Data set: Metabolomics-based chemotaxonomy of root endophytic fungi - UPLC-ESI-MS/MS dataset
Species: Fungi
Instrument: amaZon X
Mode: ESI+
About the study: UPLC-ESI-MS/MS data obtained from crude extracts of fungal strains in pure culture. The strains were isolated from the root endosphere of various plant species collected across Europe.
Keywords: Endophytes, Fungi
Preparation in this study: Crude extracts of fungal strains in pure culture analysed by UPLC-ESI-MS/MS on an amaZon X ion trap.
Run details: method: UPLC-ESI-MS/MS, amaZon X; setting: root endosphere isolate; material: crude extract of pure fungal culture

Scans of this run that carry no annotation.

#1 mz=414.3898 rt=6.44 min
143.1085 / 7%
157.0494 / 7%
204.0089 / 18%
205.0785 / 74%
206.0983 / 14%
231.0258 / 19%
269.1292 / 8%
326.0253 / 8%
336.1237 / 11%
348.1206 / 8%
353.2000 / 12%
354.1307 / 30%
364.0877 / 31%
382.1008 / 78%
383.1310 / 26%
384.1317 / 10%
385.0755 / 12%
395.2386 / 28%
396.1828 / 100%
397.2133 / 36%
398.2196 / 17%
412.2633 / 17%

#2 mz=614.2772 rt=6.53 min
317.0474 / 5%
335.0872 / 5%
339.0143 / 5%
408.0244 / 8%
409.0322 / 7%
420.0539 / 10%
421.0938 / 4%
443.0766 / 14%
461.0498 / 58%
462.0154 / 16%
478.0408 / 4%
479.0312 / 100%
480.0332 / 23%
481.0370 / 6%
552.0369 / 4%
553.0386 / 9%
554.0754 / 3%
555.1929 / 4%
595.1006 / 12%
596.0979 / 9%
597.0441 / 7%
597.9839 / 5%

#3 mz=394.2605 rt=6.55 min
143.1237 / 16%
150.1470 / 76%
152.1431 / 46%
162.1589 / 41%
164.1535 / 72%
165.1757 / 15%
166.1585 / 100%
167.1836 / 20%
171.0778 / 15%
173.1290 / 25%
204.1440 / 15%
269.1393 / 15%
350.1679 / 23%
366.1867 / 23%
374.1881 / 25%
375.0648 / 15%
376.1835 / 25%
378.2105 / 18%
379.2459 / 63%
380.3177 / 27%
381.2692 / 34%
392.2782 / 40%

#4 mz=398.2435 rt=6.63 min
126.1388 / 14%
128.0764 / 8%
129.0557 / 8%
131.1467 / 11%
133.0800 / 9%
142.0714 / 16%
143.1211 / 7%
147.1228 / 17%
155.0448 / 7%
157.1288 / 39%
159.1270 / 22%
171.0831 / 11%
175.1634 / 10%
197.1302 / 11%
211.1342 / 15%
253.1496 / 46%
327.2343 / 48%
328.2432 / 15%
380.3358 / 21%
382.2826 / 24%
383.2958 / 29%
396.2958 / 100%

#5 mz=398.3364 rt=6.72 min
115.0506 / 14%
126.1080 / 13%
129.1722 / 18%
131.0448 / 17%
133.1333 / 20%
142.0047 / 16%
145.0229 / 22%
157.1401 / 50%
159.1662 / 22%
169.0696 / 15%
173.1676 / 12%
197.1112 / 13%
225.1276 / 16%
253.1639 / 28%
254.1418 / 19%
326.1557 / 13%
327.2424 / 34%
328.2553 / 21%
380.3056 / 20%
382.2739 / 35%
383.2567 / 28%
396.3067 / 100%

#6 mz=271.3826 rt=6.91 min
119.0206 / 18%
144.1450 / 29%
157.0841 / 49%
172.2093 / 36%
173.9801 / 15%
183.0523 / 44%
184.1780 / 42%
187.1109 / 11%
195.0529 / 12%
199.0919 / 39%
200.1782 / 26%
209.0842 / 48%
211.0841 / 41%
225.1491 / 20%
226.1151 / 43%
239.3026 / 16%
242.9280 / 22%
250.9146 / 100%
251.1945 / 37%
253.1742 / 21%
256.8976 / 20%
261.7400 / 24%

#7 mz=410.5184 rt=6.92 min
150.1512 / 88%
151.1172 / 10%
176.1333 / 5%
178.1530 / 6%
190.1492 / 4%
191.1764 / 6%
204.1400 / 52%
205.0848 / 6%
267.1318 / 9%
283.1661 / 5%
322.1669 / 5%
336.1837 / 4%
338.1508 / 4%
350.3197 / 5%
364.1844 / 8%
365.3198 / 4%
378.2861 / 23%
379.2379 / 7%
391.1207 / 8%
392.2701 / 60%
393.2496 / 100%
394.2347 / 26%

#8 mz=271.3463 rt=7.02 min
111.0073 / 7%
119.0802 / 9%
160.1157 / 11%
161.1393 / 17%
172.9901 / 7%
184.0584 / 11%
185.1778 / 16%
189.2090 / 8%
192.1464 / 8%
211.0576 / 15%
225.1225 / 13%
226.1112 / 18%
235.2290 / 41%
241.1744 / 11%
243.1152 / 10%
243.9270 / 7%
246.0536 / 8%
251.1420 / 17%
252.0229 / 13%
253.1624 / 100%
254.0709 / 20%
255.0831 / 18%

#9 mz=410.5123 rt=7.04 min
150.1413 / 91%
176.1566 / 11%
190.1286 / 7%
191.1970 / 14%
204.1703 / 71%
227.1699 / 8%
251.1137 / 4%
267.1651 / 7%
269.1609 / 5%
272.1896 / 11%
283.2067 / 5%
324.1723 / 4%
341.1918 / 5%
364.1204 / 6%
366.2689 / 8%
380.2405 / 38%
390.2095 / 9%
391.2000 / 14%
392.2101 / 29%
393.2672 / 21%
394.2515 / 100%
395.2747 / 10%

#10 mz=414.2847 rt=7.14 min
150.1467 / 48%
204.1544 / 21%
205.1956 / 7%
253.1543 / 8%
255.1165 / 6%
271.1362 / 6%
328.0889 / 6%
329.1376 / 6%
353.0773 / 7%
354.0799 / 14%
364.2107 / 8%
368.0327 / 7%
378.1321 / 10%
380.2967 / 9%
382.1075 / 17%
382.3126 / 16%
394.2831 / 22%
395.2396 / 34%
396.1695 / 100%
397.1609 / 41%
398.1440 / 18%
412.2426 / 14%

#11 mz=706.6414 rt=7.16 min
398.2838 / 18%
399.4199 / 13%
422.1265 / 7%
427.2112 / 5%
440.3332 / 5%
458.0887 / 6%
560.3007 / 100%
561.3512 / 52%
562.3182 / 14%
579.1277 / 5%
610.5844 / 7%
660.2923 / 10%
661.4213 / 6%
671.2875 / 6%
686.2913 / 15%
687.2797 / 20%
688.2242 / 25%
688.9318 / 11%
689.2856 / 10%
690.1776 / 14%
698.1176 / 6%
704.3738 / 14%

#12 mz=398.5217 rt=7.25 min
154.0866 / 19%
157.1129 / 19%
167.1322 / 20%
248.1731 / 16%
266.0569 / 23%
267.1690 / 20%
293.0424 / 19%
309.1538 / 17%
336.1818 / 22%
338.1393 / 32%
348.0723 / 21%
352.0551 / 20%
353.1631 / 32%
362.1503 / 16%
365.1035 / 32%
366.0692 / 56%
367.1396 / 21%
368.1205 / 15%
370.0913 / 45%
379.2391 / 20%
380.1049 / 100%
381.1385 / 43%

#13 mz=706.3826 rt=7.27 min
373.1435 / 2%
380.3161 / 2%
398.3871 / 10%
399.3462 / 6%
400.2909 / 2%
414.3914 / 2%
431.1155 / 2%
452.0326 / 2%
494.1347 / 2%
560.3114 / 36%
561.3253 / 21%
562.3512 / 5%
564.2904 / 2%
661.0403 / 2%
662.4468 / 2%
686.1973 / 6%
687.2392 / 9%
688.2348 / 8%
689.1785 / 4%
689.3703 / 2%
704.3301 / 5%
706.3768 / 100%

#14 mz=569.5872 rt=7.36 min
353.1619 / 16%
354.1693 / 3%
509.2655 / 100%
510.2415 / 33%
511.2026 / 5%

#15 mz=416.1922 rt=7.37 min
213.0882 / 7%
214.1296 / 8%
234.0282 / 13%
252.0482 / 21%
266.0689 / 27%
271.0911 / 9%
273.0933 / 13%
284.0554 / 29%
301.0287 / 100%
302.0730 / 19%
303.1227 / 22%
348.1289 / 13%
366.1223 / 9%
370.2088 / 14%
383.0640 / 10%
384.1607 / 21%
396.2784 / 21%
397.2486 / 26%
398.0858 / 57%
398.2765 / 11%
399.1350 / 29%
414.3271 / 10%

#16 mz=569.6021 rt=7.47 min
353.1437 / 15%
355.1384 / 3%
507.2038 / 2%
508.2610 / 7%
509.2729 / 100%
510.2567 / 28%
511.3110 / 5%
550.1317 / 4%
551.1544 / 4%
552.1940 / 6%
553.1685 / 4%

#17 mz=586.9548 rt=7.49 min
389.2481 / 84%
390.2828 / 27%
405.2119 / 19%
406.2599 / 18%
407.2314 / 64%
408.2360 / 27%
423.3258 / 44%
424.2639 / 15%
425.2675 / 71%
525.1243 / 28%
526.1602 / 20%
531.2363 / 16%
540.1226 / 35%
549.2900 / 26%
551.1557 / 29%
552.1505 / 19%
567.1625 / 100%
568.1028 / 79%
568.4579 / 15%
569.2098 / 86%
570.2234 / 56%
571.1416 / 21%

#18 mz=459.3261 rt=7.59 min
269.2440 / 7%
277.1673 / 49%
278.1600 / 12%
353.1975 / 5%
359.1907 / 7%
395.2844 / 6%
396.1955 / 5%
403.1510 / 6%
405.2201 / 16%
413.2875 / 10%
414.1609 / 25%
421.2499 / 12%
422.2325 / 11%
423.2676 / 45%
424.2223 / 10%
425.2159 / 5%
439.2333 / 27%
440.1869 / 27%
440.3946 / 6%
441.2738 / 100%
442.2235 / 40%
443.2315 / 28%

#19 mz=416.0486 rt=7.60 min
150.1178 / 30%
204.1776 / 25%
234.0541 / 11%
252.0416 / 26%
266.0444 / 25%
273.1081 / 62%
284.0502 / 21%
301.0790 / 45%
303.1163 / 14%
318.1155 / 25%
336.1187 / 9%
348.1239 / 62%
349.1453 / 12%
356.1341 / 12%
366.1276 / 29%
380.0583 / 10%
384.1692 / 40%
385.1385 / 9%
396.1484 / 16%
397.3261 / 19%
398.1499 / 100%
399.1496 / 27%

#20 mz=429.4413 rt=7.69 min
246.1710 / 23%
247.1452 / 59%
248.1840 / 35%
249.1842 / 20%
261.1906 / 19%
274.2415 / 11%
301.1363 / 10%
313.1406 / 11%
328.1663 / 75%
329.1245 / 17%
345.2007 / 11%
358.2522 / 19%
359.3509 / 13%
383.2428 / 9%
392.2669 / 12%
393.3233 / 10%
394.2099 / 9%
410.3206 / 38%
411.2355 / 100%
412.2330 / 67%
413.2632 / 23%
414.2718 / 28%

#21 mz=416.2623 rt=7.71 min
204.1042 / 9%
234.0753 / 33%
235.0549 / 8%
236.0648 / 14%
252.0851 / 39%
266.0790 / 72%
267.0382 / 10%
273.0507 / 7%
284.0513 / 60%
285.0497 / 10%
301.0513 / 30%
302.1103 / 6%
303.0756 / 9%
348.0859 / 8%
366.0660 / 6%
367.9198 / 7%
380.1929 / 6%
384.0789 / 19%
396.2079 / 21%
397.1917 / 12%
398.1264 / 100%
399.0978 / 25%

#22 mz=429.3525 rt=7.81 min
191.1309 / 11%
195.0299 / 24%
234.0321 / 13%
247.1952 / 12%
249.1555 / 11%
252.0235 / 16%
280.0553 / 22%
298.0056 / 21%
348.1096 / 12%
364.1108 / 22%
365.1114 / 16%
382.1352 / 17%
383.2628 / 12%
384.1270 / 22%
391.2682 / 12%
392.2364 / 24%
393.2764 / 13%
394.2422 / 26%
409.2444 / 56%
410.2216 / 87%
411.2270 / 98%
412.1962 / 100%

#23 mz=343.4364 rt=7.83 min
108.1134 / 2%
195.1633 / 2%
240.2218 / 21%
241.2063 / 3%
273.1993 / 3%
291.2437 / 6%
292.2670 / 2%
308.2776 / 56%
309.3142 / 15%
324.2972 / 3%
325.2193 / 3%
326.2759 / 100%
327.2440 / 17%

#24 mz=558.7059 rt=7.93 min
242.0296 / 3%
288.0764 / 4%
305.0461 / 7%
306.0551 / 34%
307.0602 / 75%
308.0621 / 60%
308.9982 / 10%
354.2438 / 4%
470.1523 / 13%
471.1372 / 4%
488.1382 / 100%
489.1052 / 35%
490.0786 / 3%
496.3455 / 4%
497.1655 / 4%
499.0888 / 7%
500.2045 / 4%
515.0952 / 16%
516.1291 / 3%
522.1372 / 5%
540.1347 / 15%
541.0350 / 7%

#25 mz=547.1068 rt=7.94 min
180.9969 / 15%
185.0450 / 11%
190.9830 / 14%
200.9445 / 11%
237.0741 / 29%
238.9607 / 62%
240.9780 / 11%
259.8692 / 9%
260.8286 / 9%
307.0067 / 48%
308.0656 / 19%
309.0171 / 100%
309.9422 / 18%
310.9848 / 15%
354.1195 / 9%
354.6790 / 12%
475.1844 / 22%
476.1461 / 9%
527.2804 / 19%
527.5020 / 12%
528.2565 / 22%
529.1389 / 16%

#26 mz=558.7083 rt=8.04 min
281.1506 / 14%
306.0552 / 23%
307.0765 / 88%
308.0687 / 67%
375.2850 / 11%
441.1855 / 10%
470.2115 / 11%
488.1240 / 100%
489.0962 / 39%
490.1554 / 34%
496.0980 / 11%
499.1291 / 15%
513.1436 / 11%
514.0909 / 12%
515.1177 / 18%
516.2307 / 12%
524.2317 / 12%
539.2067 / 37%
540.1075 / 47%
540.3829 / 8%
541.1442 / 35%
542.1140 / 27%

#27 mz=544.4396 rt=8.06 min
306.0222 / 10%
307.0528 / 29%
308.0582 / 9%
324.0548 / 15%
459.0542 / 18%
460.0751 / 9%
471.0367 / 9%
474.1986 / 50%
478.2210 / 10%
497.1663 / 26%
498.1885 / 13%
500.1650 / 14%
501.2106 / 18%
502.2126 / 10%
508.1420 / 9%
509.2731 / 13%
513.1624 / 17%
524.4774 / 9%
525.1687 / 65%
526.1637 / 91%
527.1880 / 100%
528.1921 / 39%

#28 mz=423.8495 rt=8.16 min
165.0983 / 19%
213.1912 / 13%
215.1588 / 16%
225.1220 / 14%
243.1040 / 11%
261.0242 / 17%
263.0724 / 15%
265.1058 / 26%
267.1213 / 15%
285.1828 / 13%
295.1546 / 15%
323.2381 / 13%
325.1897 / 17%
365.1802 / 11%
380.3447 / 12%
387.1837 / 16%
389.2309 / 18%
395.2685 / 23%
404.2157 / 32%
405.2582 / 84%
406.2540 / 32%
407.2238 / 100%

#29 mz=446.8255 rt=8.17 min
175.0706 / 5%
193.2130 / 3%
195.1587 / 2%
265.1676 / 3%
269.1738 / 3%
287.1479 / 4%
301.1626 / 3%
303.0623 / 2%
305.2741 / 4%
321.1401 / 5%
323.2138 / 4%
369.2389 / 5%
383.2322 / 2%
385.2820 / 3%
386.3689 / 2%
409.2519 / 32%
410.2534 / 9%
411.2360 / 12%
427.2990 / 100%
428.2600 / 41%
429.2045 / 30%
430.2962 / 4%

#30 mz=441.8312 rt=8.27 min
231.1915 / 6%
245.0935 / 7%
259.1352 / 7%
263.0859 / 12%
265.1177 / 9%
281.1011 / 7%
293.1773 / 10%
311.2265 / 8%
321.1458 / 24%
323.1327 / 8%
339.1567 / 9%
357.1872 / 11%
380.3291 / 9%
387.2237 / 7%
397.3338 / 7%
405.2615 / 21%
406.2701 / 12%
407.1892 / 23%
422.2497 / 17%
423.2556 / 100%
424.2556 / 44%
425.2657 / 42%

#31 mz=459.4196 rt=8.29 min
265.1305 / 3%
299.1638 / 2%
300.2025 / 3%
311.1697 / 3%
317.1183 / 5%
329.1153 / 4%
339.1089 / 6%
347.2229 / 3%
357.1330 / 7%
371.1603 / 2%
405.2212 / 5%
411.2269 / 3%
422.2880 / 5%
423.2985 / 26%
424.2564 / 9%
425.2271 / 3%
429.2573 / 4%
439.3491 / 9%
440.2680 / 19%
441.2444 / 89%
442.2553 / 100%
443.2585 / 31%

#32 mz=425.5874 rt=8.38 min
231.1923 / 8%
245.1823 / 11%
265.1545 / 9%
267.1788 / 16%
269.2112 / 6%
283.1724 / 8%
285.1942 / 8%
295.1563 / 15%
305.1270 / 7%
313.1572 / 40%
323.1702 / 20%
324.1727 / 8%
341.1646 / 49%
342.1131 / 9%
365.2776 / 9%
379.3093 / 9%
389.2702 / 20%
390.2398 / 10%
397.2355 / 13%
407.2673 / 100%
408.3034 / 26%
409.2693 / 7%

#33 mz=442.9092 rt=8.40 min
175.1064 / 5%
231.1377 / 6%
245.1712 / 12%
281.1047 / 6%
283.1840 / 12%
285.1225 / 5%
299.0911 / 5%
308.1600 / 6%
311.1946 / 7%
323.1532 / 5%
337.2144 / 5%
341.2302 / 10%
389.2710 / 10%
397.2474 / 6%
405.2520 / 10%
406.2325 / 19%
407.2439 / 38%
408.2531 / 10%
423.2714 / 59%
424.2864 / 58%
425.2429 / 100%
426.2786 / 24%

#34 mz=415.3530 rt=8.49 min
117.1357 / 3%
119.1016 / 100%
120.0710 / 9%
127.0295 / 7%
133.0911 / 18%
151.1116 / 4%
247.0736 / 5%
247.9906 / 2%
251.1220 / 3%
258.9933 / 5%
277.0759 / 9%
279.1288 / 7%
295.0450 / 41%
296.0518 / 2%
396.8115 / 2%
397.1288 / 16%
398.1655 / 3%

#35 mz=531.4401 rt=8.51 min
220.0458 / 9%
235.0909 / 46%
235.2357 / 11%
236.1447 / 7%
237.1139 / 11%
237.2510 / 8%
243.0568 / 46%
247.0360 / 7%
261.0227 / 9%
277.0164 / 11%
279.1217 / 14%
307.0911 / 55%
396.8560 / 9%
397.1321 / 62%
398.0630 / 16%
411.1162 / 100%
412.1976 / 13%
417.1662 / 8%
469.0076 / 7%
491.3671 / 7%
512.2555 / 15%
513.2886 / 13%

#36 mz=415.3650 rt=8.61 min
115.0919 / 2%
117.0678 / 2%
119.1154 / 100%
120.1489 / 8%
127.0533 / 9%
133.0606 / 18%
150.9673 / 3%
161.1779 / 2%
247.0198 / 7%
259.0250 / 6%
277.0358 / 15%
279.0834 / 10%
295.0537 / 38%
296.1143 / 5%
395.1475 / 5%
395.3506 / 2%
397.1451 / 17%
398.2332 / 8%

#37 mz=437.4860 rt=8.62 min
161.1095 / 33%
189.0816 / 6%
237.1468 / 6%
265.1301 / 7%
270.1468 / 7%
285.1140 / 6%
289.1265 / 7%
303.0789 / 100%
304.0566 / 11%
364.1368 / 6%
375.0865 / 6%
379.1913 / 7%
394.1991 / 6%
401.2273 / 13%
403.2534 / 6%
404.1601 / 6%
404.8654 / 8%
408.3155 / 23%
418.4627 / 8%
419.2192 / 37%
420.1948 / 23%
421.2929 / 20%

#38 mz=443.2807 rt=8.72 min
283.1863 / 3%
301.1249 / 5%
311.1813 / 5%
315.2239 / 5%
317.1028 / 3%
341.1660 / 2%
343.2112 / 2%
389.2746 / 2%
405.2562 / 3%
407.2353 / 15%
408.2537 / 5%
423.3001 / 24%
424.2997 / 14%
425.2731 / 100%
426.2473 / 33%
427.2743 / 9%

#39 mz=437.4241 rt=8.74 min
161.0586 / 26%
177.1423 / 9%
181.2283 / 9%
187.1559 / 12%
201.1405 / 9%
267.1617 / 9%
287.1620 / 8%
299.1269 / 11%
303.1087 / 82%
304.0627 / 13%
313.1018 / 9%
319.1428 / 10%
329.0835 / 9%
377.0493 / 9%
394.4217 / 8%
402.1957 / 11%
403.2104 / 10%
408.2922 / 23%
418.2362 / 40%
419.1926 / 100%
420.2549 / 57%
421.2178 / 25%

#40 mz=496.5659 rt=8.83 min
145.1145 / 23%
157.1289 / 16%
159.1403 / 34%
175.1112 / 16%
188.1867 / 13%
201.1168 / 28%
202.1151 / 29%
216.1717 / 17%
217.1900 / 30%
218.1839 / 12%
234.1603 / 35%
235.2031 / 19%
236.1386 / 83%
262.1619 / 24%
342.1879 / 39%
360.2005 / 100%
361.0559 / 16%
362.1328 / 12%
428.1594 / 14%
434.2812 / 22%
478.2535 / 87%
479.1832 / 46%

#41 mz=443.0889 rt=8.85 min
229.2323 / 5%
283.1812 / 5%
285.1576 / 3%
301.1740 / 8%
319.1696 / 9%
325.2031 / 3%
329.1438 / 3%
341.2059 / 9%
343.1833 / 6%
353.1921 / 4%
355.2641 / 10%
358.0710 / 4%
389.2942 / 6%
399.2415 / 3%
405.2466 / 11%
406.3218 / 3%
407.2612 / 37%
408.2644 / 6%
423.2828 / 36%
424.2852 / 13%
425.2598 / 100%
426.2487 / 25%

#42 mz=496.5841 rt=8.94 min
216.1276 / 21%
217.1326 / 19%
234.1218 / 24%
235.1688 / 24%
236.1500 / 56%
237.1507 / 22%
329.2211 / 28%
342.2157 / 25%
343.1884 / 19%
360.1862 / 57%
365.1725 / 20%
369.1911 / 24%
381.1633 / 17%
387.1172 / 26%
434.2670 / 21%
451.2376 / 24%
453.2208 / 17%
477.2318 / 96%
478.2150 / 100%
479.2153 / 92%
479.3277 / 19%
480.2635 / 51%

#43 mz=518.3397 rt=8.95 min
184.0825 / 97%
185.0745 / 8%
335.1230 / 2%
473.1024 / 2%
482.2100 / 4%
499.2358 / 4%
500.2439 / 100%
501.2587 / 24%
502.2492 / 8%

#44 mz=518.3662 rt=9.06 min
184.0614 / 32%
458.3304 / 3%
498.2479 / 11%
499.3325 / 7%
500.2595 / 100%
501.2775 / 35%
502.2695 / 4%
516.2784 / 2%

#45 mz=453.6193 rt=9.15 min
175.1022 / 100%
176.0805 / 11%
279.2111 / 7%
280.2061 / 3%
417.3392 / 2%
418.2892 / 3%
434.1608 / 3%
435.2560 / 10%
436.2753 / 10%
437.2551 / 12%

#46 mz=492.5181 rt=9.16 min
258.0214 / 3%
392.2119 / 2%
420.2382 / 2%
433.2596 / 3%
438.2908 / 3%
455.2181 / 2%
456.2758 / 37%
457.3024 / 10%
458.2028 / 3%
473.2678 / 14%
474.2801 / 100%
475.2494 / 34%
476.2688 / 9%

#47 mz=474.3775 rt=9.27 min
189.0953 / 4%
238.0771 / 2%
250.1068 / 5%
264.0870 / 3%
276.0677 / 3%
318.1271 / 7%
319.1667 / 3%
347.0045 / 2%
413.1516 / 2%
427.1760 / 13%
428.2876 / 6%
437.2211 / 7%
438.2017 / 5%
439.1903 / 8%
455.2878 / 28%
456.2670 / 100%
457.2622 / 47%
458.2148 / 10%

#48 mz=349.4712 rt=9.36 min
189.0658 / 15%
190.0763 / 3%
229.1029 / 3%
247.0560 / 6%
331.1669 / 100%
332.1775 / 22%
333.2101 / 6%

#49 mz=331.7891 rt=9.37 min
113.0993 / 7%
119.1389 / 4%
123.1359 / 4%
131.0922 / 9%
147.0741 / 4%
159.0929 / 6%
161.0919 / 8%
171.0865 / 7%
173.1250 / 12%
183.0871 / 3%
185.1151 / 6%
189.0742 / 100%
191.0970 / 45%
201.0851 / 16%
203.1508 / 8%
211.0787 / 5%
213.1598 / 4%
219.1755 / 8%
231.2093 / 8%
247.0844 / 11%
249.0422 / 6%
312.2804 / 5%

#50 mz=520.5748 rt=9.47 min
184.0615 / 100%
185.0580 / 10%
287.0067 / 2%
475.2564 / 2%
502.2907 / 100%
503.2992 / 24%
504.3055 / 5%

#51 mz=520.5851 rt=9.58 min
184.0465 / 57%
286.9694 / 3%
365.1990 / 3%
501.2563 / 5%
502.2944 / 100%
503.2774 / 27%
504.3178 / 3%

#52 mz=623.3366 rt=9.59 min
196.1237 / 47%
369.1229 / 44%
421.2040 / 28%
423.1801 / 100%
441.1887 / 27%
477.2329 / 61%
495.1685 / 58%
504.0749 / 39%
511.0632 / 24%
547.2072 / 47%
551.1658 / 94%
552.1790 / 34%
559.1542 / 58%
560.2405 / 23%
561.1179 / 38%
569.1600 / 63%
577.2037 / 33%
581.1400 / 32%
604.1326 / 34%
605.2296 / 36%
606.1866 / 62%
621.3170 / 32%

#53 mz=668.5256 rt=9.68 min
555.2195 / 3%
606.3083 / 22%
607.2524 / 8%
608.3033 / 2%
624.3293 / 100%
625.2597 / 43%
626.2534 / 11%
650.2305 / 17%
650.7186 / 2%
651.2938 / 5%
666.4001 / 4%

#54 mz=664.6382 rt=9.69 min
354.1401 / 2%
421.0810 / 2%
451.2438 / 3%
533.1970 / 3%
549.2170 / 2%
551.3478 / 6%
552.2179 / 4%
553.3058 / 3%
606.2351 / 42%
607.2869 / 11%
608.2972 / 5%
620.2590 / 6%
621.3052 / 3%
629.2838 / 3%
646.2771 / 100%
647.2542 / 38%
648.2745 / 12%

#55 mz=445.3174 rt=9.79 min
181.1508 / 6%
287.1593 / 8%
313.1955 / 22%
314.1891 / 5%
315.1879 / 7%
321.1549 / 4%
325.1223 / 5%
331.1818 / 22%
332.1784 / 4%
343.2089 / 14%
345.1693 / 17%
361.1894 / 19%
391.3207 / 7%
409.2843 / 25%
410.2760 / 5%
417.3154 / 21%
418.2401 / 5%
425.2531 / 11%
426.2774 / 6%
427.2534 / 100%
428.2664 / 25%
429.2371 / 4%

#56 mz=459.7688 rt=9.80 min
189.1006 / 3%
233.1817 / 3%
255.1439 / 4%
259.1687 / 3%
260.2241 / 3%
261.1838 / 100%
262.2111 / 16%
305.0542 / 7%
329.1909 / 3%
330.2712 / 3%
422.2573 / 4%
423.2539 / 4%
425.1806 / 4%
440.1906 / 7%
441.2107 / 18%
442.2055 / 8%
443.2439 / 12%

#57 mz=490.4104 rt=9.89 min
230.0950 / 3%
256.1059 / 4%
274.1313 / 2%
292.0799 / 5%
298.1294 / 2%
316.1047 / 3%
436.2893 / 16%
437.2949 / 6%
454.2721 / 77%
455.2550 / 27%
456.2582 / 6%
471.2489 / 3%
472.2738 / 100%
473.2792 / 35%
474.2755 / 6%

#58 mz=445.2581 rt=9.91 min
175.1181 / 6%
231.0580 / 12%
232.1125 / 8%
263.1468 / 6%
315.2237 / 10%
331.1906 / 9%
341.0479 / 7%
345.1509 / 7%
389.1552 / 10%
391.2303 / 11%
399.2861 / 7%
400.3447 / 7%
407.2453 / 9%
408.2218 / 15%
409.2606 / 30%
417.3041 / 29%
418.2879 / 12%
425.2504 / 23%
426.2803 / 52%
427.2699 / 100%
428.3192 / 27%
429.2641 / 19%

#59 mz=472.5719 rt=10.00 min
274.0594 / 3%
316.1170 / 11%
342.1319 / 2%
358.1431 / 2%
454.2398 / 100%
455.2581 / 30%
456.2794 / 6%

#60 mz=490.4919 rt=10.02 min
185.0938 / 2%
230.1502 / 7%
300.0218 / 2%
303.1297 / 2%
317.1672 / 4%
346.9626 / 3%
360.1704 / 3%
381.1689 / 5%
436.2209 / 5%
437.2004 / 4%
450.1576 / 2%
453.3134 / 3%
454.2733 / 37%
455.2800 / 22%
456.1766 / 2%
457.2050 / 3%
471.2438 / 19%
472.2315 / 100%
473.2407 / 41%
474.2178 / 9%
475.1086 / 6%
